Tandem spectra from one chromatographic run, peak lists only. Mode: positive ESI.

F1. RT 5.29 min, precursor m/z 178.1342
| m/z | rel. int. |
|---|---|
| 44.0499 | 100 |
| 56.0476 | 17 |
| 56.0665 | 8 |
| 56.0879 | 5 |
| 65.0384 | 51 |
| 67.0955 | 4 |
| 68.0542 | 46 |
| 70.0648 | 27 |
| 77.0537 | 5 |
| 82.0618 | 12 |
| 91.0529 | 9 |
| 93.0581 | 7 |
| 106.0654 | 73 |
| 106.1292 | 5 |
| 107.0746 | 25 |
| 108.0817 | 35 |
| 108.1257 | 7 |
| 111.0930 | 33 |
| 116.0502 | 31 |
| 123.0909 | 11 |
| 123.8775 | 9 |
| 129.0541 | 20 |
| 131.0772 | 33 |
| 134.1088 | 6 |
| 137.1077 | 12 |
| 161.1120 | 53 |
| 176.1170 | 53 |
| 178.1361 | 52 |

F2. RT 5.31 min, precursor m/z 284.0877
| m/z | rel. int. |
|---|---|
| 41.0403 | 14 |
| 45.0572 | 17 |
| 57.0701 | 20 |
| 58.0660 | 32 |
| 60.0805 | 58 |
| 69.0676 | 28 |
| 97.0659 | 62 |
| 114.0884 | 64 |
| 114.1512 | 5 |
| 166.1548 | 4 |
| 178.1581 | 19 |
| 205.9605 | 4 |
| 206.1910 | 100 |

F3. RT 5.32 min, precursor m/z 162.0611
| m/z | rel. int. |
|---|---|
| 43.0182 | 5 |
| 57.0327 | 4 |
| 58.0682 | 4 |
| 77.0356 | 3 |
| 103.0562 | 8 |
| 103.9026 | 2 |
| 105.0690 | 3 |
| 115.0505 | 5 |
| 120.0887 | 4 |
| 130.0676 | 9 |
| 131.0753 | 54 |
| 145.0873 | 10 |
| 146.0962 | 100 |
| 147.1105 | 3 |

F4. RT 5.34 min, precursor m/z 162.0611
| m/z | rel. int. |
|---|---|
| 58.0671 | 18 |
| 60.0779 | 4 |
| 91.0506 | 6 |
| 130.0644 | 7 |
| 131.0733 | 51 |
| 131.1741 | 2 |
| 146.0968 | 100 |
| 147.1101 | 4 |
| 158.0919 | 2 |

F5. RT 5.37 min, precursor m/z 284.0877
| m/z | rel. int. |
|---|---|
| 60.0827 | 100 |
| 79.0530 | 57 |
| 96.0854 | 25 |
| 113.1056 | 43 |
| 114.0874 | 55 |
| 150.1296 | 24 |
| 190.1765 | 13 |
| 206.1899 | 95 |
| 221.0320 | 20 |

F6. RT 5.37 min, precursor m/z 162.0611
| m/z | rel. int. |
|---|---|
| 43.0192 | 19 |
| 45.0551 | 8 |
| 58.0657 | 35 |
| 60.0832 | 10 |
| 91.0500 | 4 |
| 93.0711 | 11 |
| 105.0682 | 8 |
| 130.0718 | 9 |
| 131.0725 | 47 |
| 145.0876 | 8 |
| 146.0951 | 100 |
| 158.0991 | 4 |

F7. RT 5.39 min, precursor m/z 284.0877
| m/z | rel. int. |
|---|---|
| 41.0379 | 6 |
| 55.0192 | 20 |
| 55.0569 | 12 |
| 60.0788 | 54 |
| 69.0698 | 79 |
| 81.0585 | 30 |
| 113.1015 | 14 |
| 114.0933 | 100 |
| 114.1445 | 12 |
| 164.1399 | 26 |
| 206.1919 | 56 |
| 220.2015 | 30 |

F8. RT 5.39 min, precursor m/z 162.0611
| m/z | rel. int. |
|---|---|
| 43.0175 | 33 |
| 44.0507 | 8 |
| 58.0679 | 3 |
| 60.0790 | 5 |
| 93.0539 | 7 |
| 105.0719 | 6 |
| 130.0692 | 2 |
| 131.0741 | 36 |
| 145.0856 | 4 |
| 146.0961 | 100 |

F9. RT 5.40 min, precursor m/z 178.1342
| m/z | rel. int. |
|---|---|
| 44.0513 | 100 |
| 58.0501 | 5 |
| 58.0667 | 3 |
| 61.8975 | 4 |
| 65.0397 | 28 |
| 65.0910 | 3 |
| 70.0625 | 14 |
| 81.0704 | 7 |
| 83.0616 | 3 |
| 92.0526 | 17 |
| 92.9245 | 3 |
| 95.0918 | 4 |
| 96.9908 | 10 |
| 104.0558 | 4 |
| 107.0695 | 19 |
| 109.0758 | 14 |
| 121.0762 | 22 |
| 134.0858 | 27 |
| 159.0945 | 14 |
| 160.9286 | 2 |
| 163.9675 | 4 |
| 178.1305 | 71 |

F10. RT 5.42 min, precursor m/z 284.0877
| m/z | rel. int. |
|---|---|
| 41.0391 | 39 |
| 44.0479 | 19 |
| 44.0668 | 6 |
| 54.0309 | 51 |
| 60.0785 | 23 |
| 69.0688 | 20 |
| 70.0755 | 5 |
| 96.0798 | 60 |
| 96.1312 | 6 |
| 97.0605 | 34 |
| 114.0899 | 75 |
| 114.1435 | 5 |
| 130.0282 | 39 |
| 164.1411 | 14 |
| 166.1557 | 13 |
| 206.1905 | 100 |
| 211.1696 | 4 |
| 220.2120 | 17 |
| 250.1721 | 4 |

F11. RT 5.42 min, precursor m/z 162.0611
| m/z | rel. int. |
|---|---|
| 51.0235 | 11 |
| 57.9914 | 2 |
| 58.0663 | 16 |
| 59.0737 | 12 |
| 60.0804 | 8 |
| 78.0312 | 6 |
| 118.0575 | 2 |
| 130.0644 | 20 |
| 131.0708 | 100 |
| 131.1761 | 5 |
| 145.0903 | 9 |
| 146.0972 | 89 |
| 148.1201 | 2 |

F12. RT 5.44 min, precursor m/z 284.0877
| m/z | rel. int. |
|---|---|
| 60.0847 | 56 |
| 68.0489 | 11 |
| 68.0716 | 5 |
| 69.0686 | 8 |
| 81.0647 | 5 |
| 97.0649 | 25 |
| 97.1339 | 2 |
| 102.0916 | 5 |
| 102.1121 | 3 |
| 113.1093 | 8 |
| 114.0922 | 100 |
| 137.1322 | 6 |
| 192.0932 | 7 |
| 206.1901 | 53 |

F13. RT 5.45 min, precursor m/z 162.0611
| m/z | rel. int. |
|---|---|
| 43.0181 | 50 |
| 44.0484 | 16 |
| 45.0596 | 16 |
| 58.0665 | 51 |
| 59.0765 | 4 |
| 60.0813 | 22 |
| 103.0573 | 15 |
| 117.0740 | 6 |
| 130.0726 | 5 |
| 131.0737 | 21 |
| 146.0987 | 100 |

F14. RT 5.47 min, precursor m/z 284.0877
| m/z | rel. int. |
|---|---|
| 60.0799 | 42 |
| 67.0546 | 36 |
| 69.0685 | 31 |
| 79.0520 | 41 |
| 114.0908 | 100 |
| 115.0631 | 13 |
| 206.1894 | 7 |

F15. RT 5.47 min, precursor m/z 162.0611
| m/z | rel. int. |
|---|---|
| 43.0211 | 52 |
| 45.0559 | 14 |
| 45.0730 | 5 |
| 56.9662 | 4 |
| 58.0634 | 14 |
| 59.0746 | 35 |
| 60.0819 | 4 |
| 85.0281 | 25 |
| 102.0900 | 13 |
| 105.0511 | 14 |
| 130.0665 | 37 |
| 131.0725 | 49 |
| 131.1453 | 2 |
| 146.0983 | 100 |

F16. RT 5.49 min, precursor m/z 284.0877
| m/z | rel. int. |
|---|---|
| 43.0583 | 24 |
| 55.0559 | 35 |
| 57.0702 | 14 |
| 60.0817 | 18 |
| 67.9251 | 4 |
| 69.0710 | 51 |
| 79.0589 | 4 |
| 94.0688 | 35 |
| 96.0820 | 58 |
| 113.1007 | 16 |
| 114.0924 | 100 |
| 164.1478 | 18 |
| 206.1781 | 38 |
| 238.0642 | 4 |

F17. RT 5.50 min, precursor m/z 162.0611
| m/z | rel. int. |
|---|---|
| 41.0411 | 5 |
| 42.0344 | 26 |
| 43.0178 | 88 |
| 44.0495 | 3 |
| 45.0584 | 9 |
| 58.0670 | 58 |
| 59.0780 | 22 |
| 60.0805 | 55 |
| 67.0553 | 15 |
| 102.0914 | 5 |
| 130.0669 | 23 |
| 130.0993 | 6 |
| 130.1373 | 2 |
| 131.0757 | 100 |
| 131.1543 | 4 |
| 144.0718 | 18 |
| 144.1147 | 2 |
| 146.0975 | 77 |
| 146.8606 | 7 |
| 150.8504 | 2 |

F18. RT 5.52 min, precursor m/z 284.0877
| m/z | rel. int. |
|---|---|
| 43.0547 | 23 |
| 60.0803 | 6 |
| 69.0710 | 31 |
| 96.0767 | 36 |
| 96.1281 | 2 |
| 97.0639 | 30 |
| 113.0971 | 12 |
| 114.0944 | 100 |
| 122.0880 | 3 |
| 206.1916 | 39 |
| 220.2033 | 11 |
| 220.2376 | 7 |
| 265.7283 | 5 |

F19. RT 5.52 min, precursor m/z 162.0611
| m/z | rel. int. |
|---|---|
| 43.0185 | 61 |
| 44.0501 | 13 |
| 56.0485 | 17 |
| 56.0707 | 5 |
| 58.0675 | 86 |
| 59.0739 | 52 |
| 60.0842 | 52 |
| 77.0382 | 28 |
| 105.0651 | 33 |
| 130.0665 | 20 |
| 130.1017 | 5 |
| 131.0741 | 46 |
| 146.0999 | 100 |
| 146.1824 | 6 |

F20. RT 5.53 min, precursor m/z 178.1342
| m/z | rel. int. |
|---|---|
| 44.0508 | 48 |
| 67.0481 | 52 |
| 67.0946 | 8 |
| 69.0427 | 24 |
| 80.0546 | 13 |
| 85.0760 | 57 |
| 92.0522 | 25 |
| 94.0638 | 32 |
| 106.0680 | 24 |
| 108.0802 | 100 |
| 118.8376 | 6 |
| 123.0895 | 47 |
| 123.1233 | 8 |
| 123.1493 | 5 |
| 133.0698 | 56 |
| 134.0960 | 14 |
| 136.0869 | 31 |
| 145.0838 | 19 |
| 176.1207 | 39 |

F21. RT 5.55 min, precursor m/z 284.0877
| m/z | rel. int. |
|---|---|
| 43.0560 | 10 |
| 44.0160 | 21 |
| 57.0694 | 48 |
| 60.0809 | 40 |
| 69.0697 | 59 |
| 79.0582 | 23 |
| 84.0871 | 15 |
| 86.1024 | 10 |
| 96.0787 | 32 |
| 97.0828 | 16 |
| 114.0930 | 100 |
| 116.1101 | 5 |
| 121.1045 | 8 |
| 122.0896 | 35 |
| 150.1282 | 17 |
| 206.1888 | 20 |
| 206.2354 | 20 |
| 226.8832 | 7 |

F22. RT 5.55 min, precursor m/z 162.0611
| m/z | rel. int. |
|---|---|
| 43.0201 | 72 |
| 44.0504 | 18 |
| 45.0530 | 6 |
| 58.0665 | 54 |
| 59.0723 | 18 |
| 87.0217 | 3 |
| 128.0621 | 11 |
| 130.0674 | 18 |
| 131.0738 | 29 |
| 131.9703 | 3 |
| 145.0872 | 5 |
| 146.0977 | 100 |
| 147.1024 | 18 |

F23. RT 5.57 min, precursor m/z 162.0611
| m/z | rel. int. |
|---|---|
| 43.0181 | 65 |
| 43.0605 | 5 |
| 44.0238 | 11 |
| 44.0520 | 35 |
| 57.0350 | 22 |
| 58.0670 | 85 |
| 59.0727 | 10 |
| 60.0865 | 27 |
| 102.0911 | 7 |
| 103.0489 | 12 |
| 130.0580 | 10 |
| 131.0730 | 23 |
| 144.0838 | 15 |
| 145.0885 | 6 |
| 146.0972 | 100 |
| 146.1821 | 4 |

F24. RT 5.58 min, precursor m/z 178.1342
| m/z | rel. int. |
|---|---|
| 44.0526 | 37 |
| 55.0345 | 6 |
| 67.0611 | 64 |
| 82.0566 | 45 |
| 105.0683 | 65 |
| 108.0821 | 100 |
| 110.0002 | 13 |
| 116.0501 | 50 |
| 136.0138 | 12 |
| 162.0970 | 65 |
| 176.1131 | 66 |
| 176.2114 | 6 |

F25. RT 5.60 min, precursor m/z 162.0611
| m/z | rel. int. |
|---|---|
| 43.0188 | 74 |
| 58.0664 | 100 |
| 59.0727 | 14 |
| 60.0829 | 11 |
| 102.0918 | 17 |
| 103.0399 | 13 |
| 130.0653 | 17 |
| 131.0710 | 24 |
| 146.0993 | 45 |
| 146.8753 | 2 |
| 147.0925 | 5 |

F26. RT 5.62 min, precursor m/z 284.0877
| m/z | rel. int. |
|---|---|
| 41.0383 | 55 |
| 55.0563 | 17 |
| 69.0762 | 24 |
| 77.0319 | 16 |
| 114.0943 | 100 |

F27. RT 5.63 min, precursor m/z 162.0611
| m/z | rel. int. |
|---|---|
| 43.0188 | 94 |
| 43.0685 | 5 |
| 44.0509 | 73 |
| 58.0636 | 31 |
| 59.0723 | 33 |
| 60.0794 | 50 |
| 91.0500 | 14 |
| 92.0510 | 39 |
| 92.0972 | 5 |
| 102.0951 | 40 |
| 130.0598 | 20 |
| 131.0675 | 18 |
| 145.0854 | 4 |
| 146.0993 | 100 |
| 146.1746 | 7 |
| 146.8734 | 15 |
| 146.9081 | 5 |

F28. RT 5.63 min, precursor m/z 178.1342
| m/z | rel. int. |
|---|---|
| 44.0512 | 44 |
| 56.0486 | 40 |
| 56.0716 | 11 |
| 67.0528 | 36 |
| 79.0596 | 19 |
| 106.0685 | 43 |
| 107.0735 | 9 |
| 109.0923 | 5 |
| 121.0716 | 22 |
| 122.0826 | 25 |
| 132.0744 | 6 |
| 133.0697 | 10 |
| 135.0873 | 8 |
| 137.1099 | 10 |
| 137.1376 | 4 |
| 146.1084 | 5 |
| 160.1153 | 6 |
| 176.1207 | 53 |
| 176.1937 | 7 |
| 178.1374 | 100 |

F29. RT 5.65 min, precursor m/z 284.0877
| m/z | rel. int. |
|---|---|
| 41.0352 | 4 |
| 43.0524 | 4 |
| 44.0150 | 44 |
| 60.0794 | 13 |
| 95.0914 | 4 |
| 96.0783 | 21 |
| 114.0908 | 100 |
| 115.0961 | 16 |
| 115.1517 | 2 |
| 172.0859 | 5 |
| 206.1894 | 15 |
| 267.2268 | 2 |

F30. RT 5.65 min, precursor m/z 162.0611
| m/z | rel. int. |
|---|---|
| 43.0199 | 92 |
| 45.0600 | 19 |
| 45.0740 | 10 |
| 57.0348 | 60 |
| 58.0653 | 97 |
| 60.0857 | 30 |
| 60.9995 | 4 |
| 61.0596 | 4 |
| 85.0286 | 16 |
| 130.0656 | 74 |
| 130.1709 | 3 |
| 131.0789 | 35 |
| 145.0788 | 27 |
| 146.0970 | 100 |

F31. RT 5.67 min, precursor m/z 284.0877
| m/z | rel. int. |
|---|---|
| 43.0524 | 11 |
| 55.0160 | 31 |
| 69.0706 | 28 |
| 86.0962 | 21 |
| 96.0850 | 83 |
| 97.0831 | 29 |
| 114.0913 | 100 |
| 114.1437 | 9 |
| 203.1147 | 17 |
| 206.1859 | 33 |

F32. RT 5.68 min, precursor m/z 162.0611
| m/z | rel. int. |
|---|---|
| 43.0186 | 29 |
| 58.0655 | 100 |
| 59.0738 | 58 |
| 73.0917 | 31 |
| 108.0357 | 4 |
| 130.0702 | 31 |
| 131.0683 | 45 |
| 131.1627 | 4 |
| 146.0909 | 92 |
| 146.1480 | 9 |

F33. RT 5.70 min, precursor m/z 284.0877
| m/z | rel. int. |
|---|---|
| 41.0396 | 24 |
| 41.0612 | 5 |
| 46.0321 | 34 |
| 55.0182 | 21 |
| 69.0687 | 7 |
| 79.0536 | 22 |
| 96.0840 | 100 |
| 96.1289 | 12 |
| 114.0915 | 27 |
| 114.1480 | 4 |
| 115.0598 | 7 |
| 152.1432 | 11 |
| 152.1804 | 3 |
| 206.1846 | 12 |
| 208.1836 | 7 |
| 269.7516 | 3 |

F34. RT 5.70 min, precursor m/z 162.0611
| m/z | rel. int. |
|---|---|
| 43.0216 | 56 |
| 44.0498 | 9 |
| 45.0582 | 13 |
| 57.0333 | 3 |
| 58.0668 | 100 |
| 59.0744 | 37 |
| 60.0814 | 42 |
| 92.9746 | 7 |
| 102.0907 | 17 |
| 106.0655 | 5 |
| 119.0844 | 27 |
| 130.0661 | 8 |
| 131.0719 | 42 |
| 131.1465 | 2 |
| 145.0810 | 9 |
| 146.0921 | 23 |
| 147.0437 | 4 |

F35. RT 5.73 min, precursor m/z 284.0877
| m/z | rel. int. |
|---|---|
| 44.0522 | 7 |
| 44.0691 | 4 |
| 69.0668 | 21 |
| 79.0564 | 14 |
| 96.0844 | 36 |
| 100.1102 | 14 |
| 114.0926 | 100 |
| 138.0444 | 2 |
| 140.0465 | 18 |
| 140.0940 | 2 |
| 140.1500 | 2 |
| 206.2031 | 18 |
| 220.2035 | 12 |

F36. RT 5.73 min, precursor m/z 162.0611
| m/z | rel. int. |
|---|---|
| 43.0200 | 65 |
| 43.0629 | 5 |
| 45.0572 | 4 |
| 58.0671 | 40 |
| 59.0714 | 3 |
| 60.0799 | 11 |
| 131.0731 | 31 |
| 146.0962 | 100 |

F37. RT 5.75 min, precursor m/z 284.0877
| m/z | rel. int. |
|---|---|
| 45.0591 | 5 |
| 57.0750 | 31 |
| 58.0639 | 5 |
| 69.0562 | 18 |
| 78.8985 | 4 |
| 79.0527 | 15 |
| 96.0807 | 35 |
| 113.0927 | 20 |
| 114.0943 | 100 |
| 114.1540 | 9 |
| 206.1905 | 14 |
| 207.1961 | 28 |
| 221.0930 | 4 |
| 262.3268 | 4 |
| 278.1752 | 3 |

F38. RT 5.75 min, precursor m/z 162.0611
| m/z | rel. int. |
|---|---|
| 41.0409 | 15 |
| 43.0187 | 100 |
| 43.0525 | 10 |
| 44.0480 | 14 |
| 45.0606 | 13 |
| 58.0656 | 49 |
| 60.0858 | 50 |
| 61.0283 | 15 |
| 102.0914 | 11 |
| 131.0715 | 14 |
| 145.0898 | 13 |
| 145.1396 | 3 |
| 146.0913 | 15 |

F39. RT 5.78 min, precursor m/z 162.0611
| m/z | rel. int. |
|---|---|
| 43.0177 | 100 |
| 43.9590 | 12 |
| 45.0598 | 18 |
| 58.0671 | 48 |
| 59.0756 | 25 |
| 60.0825 | 22 |
| 131.0735 | 38 |
| 132.0791 | 8 |
| 146.0979 | 40 |

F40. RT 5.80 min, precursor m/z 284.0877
| m/z | rel. int. |
|---|---|
| 41.0376 | 38 |
| 55.0202 | 38 |
| 55.0422 | 10 |
| 69.0695 | 50 |
| 79.0550 | 53 |
| 83.0826 | 18 |
| 96.0808 | 60 |
| 97.0651 | 66 |
| 113.1065 | 17 |
| 114.0905 | 100 |
| 122.0906 | 27 |
| 164.1461 | 32 |
| 220.1973 | 6 |
| 274.9796 | 10 |

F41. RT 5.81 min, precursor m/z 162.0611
| m/z | rel. int. |
|---|---|
| 43.0187 | 100 |
| 59.0725 | 26 |
| 60.0835 | 26 |
| 85.0303 | 3 |
| 89.0348 | 10 |
| 131.0748 | 26 |
| 146.0972 | 49 |

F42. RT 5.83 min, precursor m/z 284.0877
| m/z | rel. int. |
|---|---|
| 41.0378 | 11 |
| 69.0717 | 63 |
| 79.0510 | 12 |
| 79.0691 | 5 |
| 96.0750 | 42 |
| 101.1292 | 5 |
| 114.0918 | 100 |
| 115.0980 | 6 |
| 206.1984 | 11 |
| 206.2504 | 5 |
| 227.1696 | 24 |

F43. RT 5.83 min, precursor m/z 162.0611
| m/z | rel. int. |
|---|---|
| 43.0184 | 38 |
| 43.0507 | 5 |
| 44.0508 | 3 |
| 58.0655 | 73 |
| 60.0797 | 38 |
| 91.0570 | 31 |
| 91.1133 | 4 |
| 131.0751 | 5 |
| 146.0933 | 100 |

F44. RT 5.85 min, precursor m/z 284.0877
| m/z | rel. int. |
|---|---|
| 41.0375 | 14 |
| 43.0577 | 19 |
| 60.0802 | 56 |
| 69.0703 | 77 |
| 79.0522 | 26 |
| 96.0824 | 8 |
| 97.0619 | 10 |
| 114.0930 | 100 |
| 115.0935 | 19 |
| 115.1192 | 8 |
| 178.1537 | 23 |
| 209.1649 | 9 |
| 220.2030 | 16 |

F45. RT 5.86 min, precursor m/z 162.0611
| m/z | rel. int. |
|---|---|
| 43.0169 | 65 |
| 57.0305 | 19 |
| 58.0705 | 100 |
| 59.0702 | 7 |
| 59.0860 | 7 |
| 71.0748 | 39 |
| 93.0498 | 11 |
| 102.0916 | 36 |
| 102.1276 | 7 |
| 146.0988 | 19 |

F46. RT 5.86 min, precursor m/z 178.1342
| m/z | rel. int. |
|---|---|
| 86.9949 | 6 |
| 105.0500 | 44 |
| 123.0940 | 32 |
| 133.8813 | 19 |
| 137.1093 | 100 |
| 162.0872 | 5 |

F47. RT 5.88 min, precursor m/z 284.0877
| m/z | rel. int. |
|---|---|
| 41.0374 | 18 |
| 60.0828 | 25 |
| 69.0686 | 27 |
| 88.0765 | 9 |
| 96.0786 | 25 |
| 114.0903 | 100 |
| 115.1009 | 15 |
| 206.1964 | 6 |
| 220.2127 | 6 |

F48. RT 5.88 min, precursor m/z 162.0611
| m/z | rel. int. |
|---|---|
| 43.0179 | 47 |
| 44.0539 | 25 |
| 58.0670 | 100 |
| 93.0733 | 23 |
| 131.0725 | 59 |
| 131.1089 | 11 |
| 145.0879 | 10 |
| 146.1002 | 62 |
| 149.0934 | 5 |

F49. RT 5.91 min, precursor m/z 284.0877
| m/z | rel. int. |
|---|---|
| 41.0410 | 63 |
| 43.0532 | 9 |
| 54.0385 | 45 |
| 69.0675 | 12 |
| 70.0737 | 45 |
| 79.0556 | 41 |
| 100.1115 | 52 |
| 112.0724 | 22 |
| 114.0926 | 100 |
| 162.9232 | 4 |
| 190.1223 | 5 |
| 192.1251 | 4 |
| 206.1858 | 10 |

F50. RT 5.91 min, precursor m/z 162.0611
| m/z | rel. int. |
|---|---|
| 43.0208 | 56 |
| 58.0639 | 100 |
| 59.0709 | 10 |
| 61.0335 | 5 |
| 77.0407 | 70 |
| 103.0576 | 15 |
| 130.0625 | 17 |
| 131.0753 | 44 |
| 132.0759 | 16 |
| 146.0960 | 44 |

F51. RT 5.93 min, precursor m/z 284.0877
| m/z | rel. int. |
|---|---|
| 41.0388 | 41 |
| 60.0776 | 28 |
| 69.0733 | 15 |
| 96.0804 | 81 |
| 96.9273 | 4 |
| 114.0931 | 100 |
| 206.1780 | 21 |
| 206.2218 | 3 |

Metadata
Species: Colostethus imbricolus
Acquired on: 6520 Quadrupole Time-of-Flight LC/MS
Preparation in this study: Frog skins extracted in MeOH, dried, reconstituted in acidified MeOH/H2O (80:20), ultrasonicated, centrifuged. Agilent Zorbax SB-CN column, 30 or 20 min gradient, ACN/water with formic acid and ammonium formate, ESI positive Q-TOF 6520, m/z 20-400.
Study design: Skin extracts of the poison frog Colostethus imbricolus were analysed by LC-QTOF on an SB-CN column to test for tetrodotoxin (TTX) and its analogues, using a TTX standard as reference. Runs cover pooled skins, arm and leg sections of one frog, and TTX standards with two gradient methods.
Run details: material: skin (three frogs pooled); method: 30 min gradient
Data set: Colostethus imbricolus - SBCN column
Tags: TTX, Dendrobatoidea, Poison frogs, Alkaloids
Repository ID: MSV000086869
